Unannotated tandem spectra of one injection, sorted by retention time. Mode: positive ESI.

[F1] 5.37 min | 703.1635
149.0606 14; 179.0031 12; 197.0132 9; 334.0970 11; 337.1049 10; 389.0421 23; 389.2036 11; 407.0550 100; 408.0654 18; 409.0531 38

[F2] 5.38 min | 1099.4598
207.1176 6; 679.3146 7; 739.3362 4; 799.3505 5; 800.3367 4; 919.3920 6; 979.4055 8; 1039.4429 10; 1040.4480 6; 1099.4589 100

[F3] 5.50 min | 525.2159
89.0621 27; 149.0590 66; 157.0825 51; 191.0851 18; 222.1364 19; 261.1109 100; 305.0993 58; 403.1666 19; 409.1300 53; 523.1732 20

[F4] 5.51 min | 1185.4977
383.2435 4; 705.3336 4; 945.4203 6; 1005.4398 6; 1065.4623 10; 1066.4537 6; 1067.4744 4; 1125.4785 22; 1126.4762 12; 1185.4938 100

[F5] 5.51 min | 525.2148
125.0935 2; 147.0444 2; 149.0577 5; 189.0185 2; 261.1091 11; 283.1645 2; 305.1024 6; 403.1740 5; 409.1219 6; 525.2084 100

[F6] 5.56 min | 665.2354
337.1044 59; 338.1063 8; 351.1212 100; 352.1235 20; 353.1265 4

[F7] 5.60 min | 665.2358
337.1046 80; 338.1077 16; 339.1144 3; 351.1201 100; 352.1248 21; 353.1257 3

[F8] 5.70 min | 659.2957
123.0797 4; 155.1014 5; 289.1182 4; 337.1041 15; 338.1130 4; 345.1794 100; 346.1824 19; 347.1768 5; 365.1117 3; 451.0370 4

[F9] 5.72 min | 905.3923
181.0901 10; 209.1324 25; 291.1118 12; 605.2820 10; 665.3094 13; 786.3560 10; 845.3745 37; 846.3734 17; 902.0709 12; 905.3939 100

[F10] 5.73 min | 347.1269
164.0732 53; 168.1370 59; 175.0887 63; 203.9353 53; 209.1117 82; 239.1731 53; 273.1053 65; 291.0998 88; 329.0800 63; 345.1891 100

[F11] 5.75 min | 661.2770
321.3931 6; 337.1049 44; 338.1017 9; 344.1559 8; 345.1848 21; 347.1600 100; 348.1591 14; 368.1952 9; 409.2554 6; 561.2632 7

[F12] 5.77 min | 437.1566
81.0725 6; 133.0996 8; 149.0639 12; 200.9940 7; 205.0536 6; 287.0721 10; 315.1238 7; 337.1039 11; 353.1835 7; 437.1600 100

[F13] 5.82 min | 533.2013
105.0331 12; 160.9903 2; 163.0750 14; 197.0107 3; 215.0224 3; 362.1278 100; 363.1325 9; 503.1391 19; 504.1403 6

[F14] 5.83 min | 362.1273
105.0331 19; 163.0754 100; 164.0787 24; 165.0820 2; 362.1279 21

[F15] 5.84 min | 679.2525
337.1049 100; 338.1082 21; 339.1082 2; 365.1356 59; 366.1398 13; 367.1441 2; 676.4044 2; 676.9081 2

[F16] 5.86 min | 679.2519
337.1046 100; 338.1067 23; 339.1092 3; 365.1370 66; 366.1408 14; 367.1444 2; 676.9057 2

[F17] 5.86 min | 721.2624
163.0748 26; 164.0790 4; 365.1359 100; 366.1418 19; 367.1434 4; 379.1144 60; 380.1187 8; 381.1198 4

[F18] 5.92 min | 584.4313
133.0845 3; 242.2842 100; 243.2877 18; 244.2919 3; 362.1258 11; 581.3821 4

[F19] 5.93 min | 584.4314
105.0337 3; 163.0739 5; 242.2844 100; 243.2877 19; 362.1285 30; 363.1323 4; 503.1409 5; 581.3671 2

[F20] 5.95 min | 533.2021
105.0331 14; 163.0751 21; 197.0127 4; 301.1099 6; 362.1288 100; 363.1315 12; 399.1123 9; 503.1389 14; 504.1418 5; 521.1503 5

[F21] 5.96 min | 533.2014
105.0335 11; 163.0749 19; 197.0123 5; 215.0224 4; 301.1092 4; 362.1286 100; 363.1319 11; 399.1116 9; 503.1398 13; 521.1462 4

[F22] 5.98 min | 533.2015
105.0334 11; 163.0757 21; 197.0125 4; 301.1095 5; 362.1280 100; 363.1312 10; 399.1116 9; 503.1386 14; 504.1397 4; 521.1464 4

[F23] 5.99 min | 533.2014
105.0332 9; 149.0595 4; 163.0756 17; 197.0115 3; 301.1098 3; 362.1284 100; 363.1313 12; 399.1130 6; 503.1392 10; 504.1425 3

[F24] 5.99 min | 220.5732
105.0325 100; 106.0365 7; 163.0750 57; 179.0023 23; 197.0137 34; 198.0228 6; 209.0641 18; 215.0246 54; 218.0680 9; 219.0289 6

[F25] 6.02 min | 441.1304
101.0702 20; 105.0347 10; 163.0757 100; 164.0787 6; 343.1603 3; 439.2960 2

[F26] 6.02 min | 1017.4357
163.0750 9; 365.1373 7; 375.0433 8; 497.0751 6; 675.2874 100; 676.2939 38; 677.2919 13; 1013.6104 7; 1014.0968 7; 1017.4442 10

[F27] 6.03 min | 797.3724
177.1132 3; 365.1377 41; 366.1409 9; 455.2256 100; 456.2285 27; 457.2292 6; 793.4768 14; 793.9807 17; 794.4787 8; 794.9781 3

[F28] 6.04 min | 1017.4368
365.1374 19; 375.0392 10; 553.2543 13; 675.2887 100; 676.2902 36; 677.2975 15; 1013.6071 34; 1014.1056 33; 1014.6139 23; 1017.4302 20

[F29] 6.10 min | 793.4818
89.0595 6; 133.0849 11; 177.1120 7; 221.1382 5; 291.2317 5; 782.4827 4; 790.4703 4; 790.9967 46; 791.4984 46; 793.4757 100

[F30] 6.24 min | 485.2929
89.0606 7; 121.0644 9; 127.1510 5; 133.0845 6; 165.0913 5; 177.1094 6; 411.2343 6; 482.2785 7; 482.7905 6; 485.2930 100

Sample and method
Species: Homo sapiens
Instrument: maXis
This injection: material: feces
Project: Danone fermentation study
